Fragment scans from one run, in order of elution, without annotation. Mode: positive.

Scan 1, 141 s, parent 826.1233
strong (>30%): 188.0697 622.0295
medium (5-30%): 126.0493 138.0505 163.0511 171.0715 188.0358 189.0695 190.0769 204.0903 205.0942 206.0977 210.0964 228.0278 292.1047 353.1842 366.1403 481.2032 623.0326 725.7336 795.7928
weak (<5%): 186.0766 355.1922 448.1979

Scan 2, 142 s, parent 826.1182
strong (>30%): 188.0707 622.0283
medium (5-30%): 145.0505 163.0604 168.0719 189.0748 204.0937 205.0972 265.0891 366.1442 623.0259
weak (<5%): 84.0430 138.0440 143.0676 180.0684 190.0721 197.0445 205.0732 226.0978 274.0880 274.2518 379.7273 621.9210 769.1326

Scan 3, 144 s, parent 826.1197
strong (>30%): 188.0697 622.0295
medium (5-30%): 126.0569 138.0544 168.0703 189.0750 204.0832 205.0954 274.0925 366.1341 623.0415 624.0332
weak (<5%): 97.0329 144.0605 159.0884 175.0625 184.1553 187.0789 200.0518 206.1032 256.0560 311.1476 340.1355 365.0559 532.0549 661.0615 697.2401 725.3291

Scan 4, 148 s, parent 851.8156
strong (>30%): 186.0735 204.0860 274.0908 292.1029 366.1352
medium (5-30%): 116.0682 126.0557 138.0544 168.0669 190.0877 197.0401 199.0461 204.0600 205.0950 205.1212 229.1599 256.0720 275.0933 281.1034 292.0553 293.0992 293.1301 350.0834 367.1373 454.1522 473.1011 657.2410 690.2563

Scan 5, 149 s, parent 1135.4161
strong (>30%): 204.0841 274.0912 292.1017 366.1396 657.2353
medium (5-30%): 205.0885 275.0923 293.1045 366.0879 367.1401 454.1556 528.1929 658.2386 1077.4116
weak (<5%): 150.0515 168.0365 179.0347 197.0432 256.0728 294.1064 310.1172 530.2013 657.1412 659.2402 819.2802 852.3176 984.3669 1078.4224

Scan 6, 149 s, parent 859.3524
strong (>30%): 163.0593 204.0876 366.1416 704.3428
medium (5-30%): 126.0519 138.0552 145.0497 167.0338 168.0642 173.0891 186.0770 205.0905 274.0914 292.1025 325.1173 329.1916 367.1414 431.2091 454.2104 528.1910 529.2119 532.2672 705.3481
weak (<5%): 165.0625 274.1423 368.1367 690.2224 706.3701

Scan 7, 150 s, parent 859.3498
strong (>30%): 163.0597 173.0916 204.0849 366.1382 704.3450
medium (5-30%): 138.0535 145.0483 168.0652 186.0757 205.0926 274.1362 325.1114 367.1414 454.2139 454.7223 501.2631 528.1896 529.1973 532.2618 535.2401 535.7452 690.2499 705.3451 706.3590 852.3083
weak (<5%): 164.0623 431.2149 697.2911

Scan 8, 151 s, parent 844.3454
strong (>30%): 163.0600 173.0932 204.0867 366.1374 704.3496 705.3547
medium (5-30%): 115.0392 127.0603 138.0529 145.0514 158.0228 164.0652 168.0674 186.0771 205.0918 295.1018 325.1122 367.1417 454.2061 501.2723 502.2745 528.1959 532.2578 535.2492 574.2442 704.2637 706.3473 822.2713

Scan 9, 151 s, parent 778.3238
strong (>30%): 163.0601 173.0905 204.0874
medium (5-30%): 126.0575 127.0363 138.0535 145.0490 168.0656 186.0722 205.0876 274.1382 329.1826 366.1376 431.2212 454.2152 501.2724 528.2015 532.2542 704.3420 705.3494
weak (<5%): 174.1025 367.1252 496.2295 502.2506 533.2672 569.2419 690.2423 706.3637

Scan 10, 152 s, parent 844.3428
strong (>30%): 163.0605 204.0859 366.1383 704.3430
medium (5-30%): 145.0498 164.0648 168.0644 173.0899 186.0759 204.0291 205.0880 295.0504 295.1024 325.1113 367.1472 431.2144 454.2122 501.2701 528.1978 532.2661 660.2246 690.2359 705.2432 705.3470
weak (<5%): 169.0625 384.0649 535.2375 691.2426

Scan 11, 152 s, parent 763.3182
strong (>30%): 163.0596 173.0920 204.0847 704.3459
medium (5-30%): 126.0506 138.0506 144.0706 145.0502 168.0653 174.0931 186.0787 274.1349 295.1056 325.1091 366.1372 367.1418 431.2036 454.2158 501.2651 514.2385 528.2001 532.2593 533.2667 634.3069 705.3549
weak (<5%): 164.0570 706.3537 735.3253

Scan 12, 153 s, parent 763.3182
strong (>30%): 204.0863 704.3442
medium (5-30%): 126.0544 127.0376 138.0558 163.0583 168.0623 173.0909 186.0735 205.0890 295.1021 329.1814 366.1387 431.2162 501.2717 528.1972 532.2551 705.3466
weak (<5%): 145.0514 174.0929 241.0712 259.0774 274.1411 325.1169 367.1438 454.7106 502.2690 535.7480

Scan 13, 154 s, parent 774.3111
strong (>30%): 173.0927 204.0859 704.3450
medium (5-30%): 163.0588 168.0669 186.0773 274.1399 324.1356 325.1051 366.1376 431.2181 501.2633 532.2614 705.3669
weak (<5%): 126.0581 127.0407 138.0476 205.0911 228.1368 295.1044 317.0923 329.1818 368.1269 502.2597 528.1909 584.2975 726.3266 735.3175

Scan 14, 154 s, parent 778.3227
strong (>30%): 163.0604 204.0860 704.3461
medium (5-30%): 126.0533 138.0535 145.0504 168.0633 173.0912 186.0749 205.0892 274.1389 329.1792 366.1387 431.2115 501.2670 528.1959 532.2645 705.3474 706.3406
weak (<5%): 127.0385 174.0954 324.1386 325.1124 367.1397 454.2133 533.2642 535.2488 735.3520

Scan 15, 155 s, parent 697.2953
strong (>30%): 173.0882 204.0861
medium (5-30%): 109.0271 126.0545 128.0416 138.0540 139.0559 145.0486 163.0565 168.0646 186.0763 205.0896 208.0605 270.0780 274.1353 307.1133 316.0826 317.0799 324.1351 334.0900 352.1088 366.1293 368.1352 432.2137 501.2684 514.1570 532.2793 622.0204

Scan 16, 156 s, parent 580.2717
strong (>30%): 213.1207 240.0948
medium (5-30%): 116.0710 119.0527 175.0574 192.0943 195.0757 208.1106 209.0896 212.1009 214.1281 225.0843 257.1220 261.1077 317.0982 324.1304 368.1586
weak (<5%): 96.0463 116.0445 130.0504 148.0597 242.1130 255.1297 279.9966 283.0952 307.0930 435.1771 492.1845

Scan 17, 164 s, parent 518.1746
strong (>30%): 146.0599
medium (5-30%): 84.0440 127.0376 145.0592 147.0629 174.0522 178.0451 179.0592 184.0748 190.0471 192.0666 196.0612 199.0775 201.0527 213.1214 217.0648 229.0401 257.0511 261.0892 268.0787 268.1334 271.0710 301.0977 302.1169 311.1470 321.1358 323.0913 340.0963

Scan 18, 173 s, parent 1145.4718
strong (>30%): 497.2598
medium (5-30%): 204.0903 233.1498 366.1353 479.2536 498.2625 499.2591 659.3121 821.3660 822.3733 823.3810 1145.4685
weak (<5%): 139.0535 234.1434 259.1310 292.1142 325.1101 348.1660 362.1236 461.2432 480.2490 525.0411 539.2761 623.2868 660.3179 701.2908 822.2804 983.4012

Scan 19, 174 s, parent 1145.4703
strong (>30%): 233.1526 497.2613 498.2654
medium (5-30%): 111.0463 163.0604 186.0764 190.0511 204.0864 234.1506 265.0878 265.1138 292.0672 334.1930 366.1402 429.1284 461.2430 479.2446 499.2196 623.2975 659.3151 660.3110 793.2552 821.3588 822.3655 823.3643 942.4077 954.4554 1145.4761

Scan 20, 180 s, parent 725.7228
strong (>30%): 100.0755 144.1013
medium (5-30%): 83.0457 100.1115 118.0875 126.0897 145.1041
weak (<5%): 82.0568 84.0517 101.0797 102.0801 127.0383 127.0789 145.0467 147.0476 209.0813 268.0813 299.1655 723.3915

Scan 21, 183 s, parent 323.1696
strong (>30%): 145.0276 177.0548 193.0490
medium (5-30%): 110.0723 114.1032 117.0331 119.0503 127.0979 130.0895 131.0503 136.0703 151.0374 155.1175 161.0235 178.0565 181.0640 189.0726 194.0558 244.0927 276.2038 278.2213 279.1672 279.2275 280.1978 323.1667
weak (<5%): 91.0549 106.0623 147.1224

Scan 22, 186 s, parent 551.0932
strong (>30%): 106.0653 160.0433 191.0811 249.0703 259.0693 277.0591 312.1001 333.0902 334.0910
medium (5-30%): 134.0542 145.0592 146.0596 174.0537 177.0560 192.0820 201.0637 201.1229 207.0617 208.0693 226.1039 228.1206 267.0812 278.0458 287.0801 294.0912 295.0699 307.1623 408.1215

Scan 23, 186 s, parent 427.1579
strong (>30%): 150.0771
medium (5-30%): 116.0704 134.0952 151.0823 178.0877 187.1062 189.1023 207.0826 215.1067
weak (<5%): 106.0667 110.0689 135.0861 136.0764 137.0685 141.0981 146.0583 163.0795 173.1280 175.0775 188.0352 198.1265 206.1245 213.1168 223.0538 232.0423 244.1178 254.1069 346.1331

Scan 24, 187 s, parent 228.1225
strong (>30%): 183.0903
medium (5-30%): 115.0540 141.0558 142.0630 168.0669 184.0971
weak (<5%): 97.9689 113.9664 115.0223 130.0612 142.0945 166.0531 170.0564 182.0911 188.0598 223.0753

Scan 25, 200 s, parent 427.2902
strong (>30%): 184.0749
medium (5-30%): 104.1085 110.0693 125.0036 147.0755 162.0514 185.1701 200.1080 213.1276 215.1362 228.0479 233.0828
weak (<5%): 86.0965 115.0884 125.0959 141.0650 142.1207 147.0455 159.1139 173.0677 173.0957 178.0847 199.1121 228.1232 245.1430 246.0857 246.1433 279.0534

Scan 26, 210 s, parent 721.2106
strong (>30%): 162.0535 190.0488
medium (5-30%): 86.0991 164.0633 191.0536 208.0597 209.0608 215.1310 270.0743 298.0735 316.0829 318.0962 334.0826 335.0971 352.1028 353.1051 493.2733 560.1542
weak (<5%): 110.0309 178.0576 182.1160 203.1076 207.0625 235.1462 275.1107 346.1028 363.1046 478.1327

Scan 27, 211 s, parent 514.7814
strong (>30%): 86.0957 143.1158 171.1135 217.1354 255.1431 259.1667 272.1723 284.1960 287.1581 485.2830
medium (5-30%): 116.0684 146.0785 147.0742 157.1322 169.1333 172.1159 177.0530 185.1312 229.1530 233.0933 239.1751 245.1282 288.1637 360.1628 374.1824 386.2137 400.2361 486.2803

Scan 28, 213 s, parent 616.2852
strong (>30%): 177.0540
medium (5-30%): 178.0590 265.1536 441.1852 442.1884 616.2874
weak (<5%): 145.0297 208.0620 266.1533 291.1340 598.2645

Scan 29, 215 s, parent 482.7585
strong (>30%): 177.0537 187.1443 215.1402 220.0974 308.1961
medium (5-30%): 163.0382 175.1186 187.1151 209.0780 211.0896 213.0926 221.1054 223.1073 228.0939 234.1135 237.1215 240.1031 248.1286 251.1347 290.1821 291.1326 291.1611 292.2075 300.1212 309.2003 322.2142 425.2150 426.2171

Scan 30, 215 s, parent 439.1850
strong (>30%): 145.0269 147.0434 184.0719 201.0546 206.1167 291.0645 323.0939
medium (5-30%): 110.0231 119.0448 120.0823 125.0021 136.0716 156.0790 177.0579 198.0884 204.0991 207.1244 213.1274 218.1140 256.0577 258.1234 265.0834 277.1913 294.2203 296.1025 297.1178 324.0938 394.1566

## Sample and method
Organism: Mus musculus
MS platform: maXis
Preparation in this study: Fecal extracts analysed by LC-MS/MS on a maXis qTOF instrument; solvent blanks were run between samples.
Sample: material: feces; time: 24 hours; treatment: antibiotics (ampicillin, vancomycin, neomycin, metronidazole) and bile acid gavage; method: maXis qTOF, LC-MS/MS
Project: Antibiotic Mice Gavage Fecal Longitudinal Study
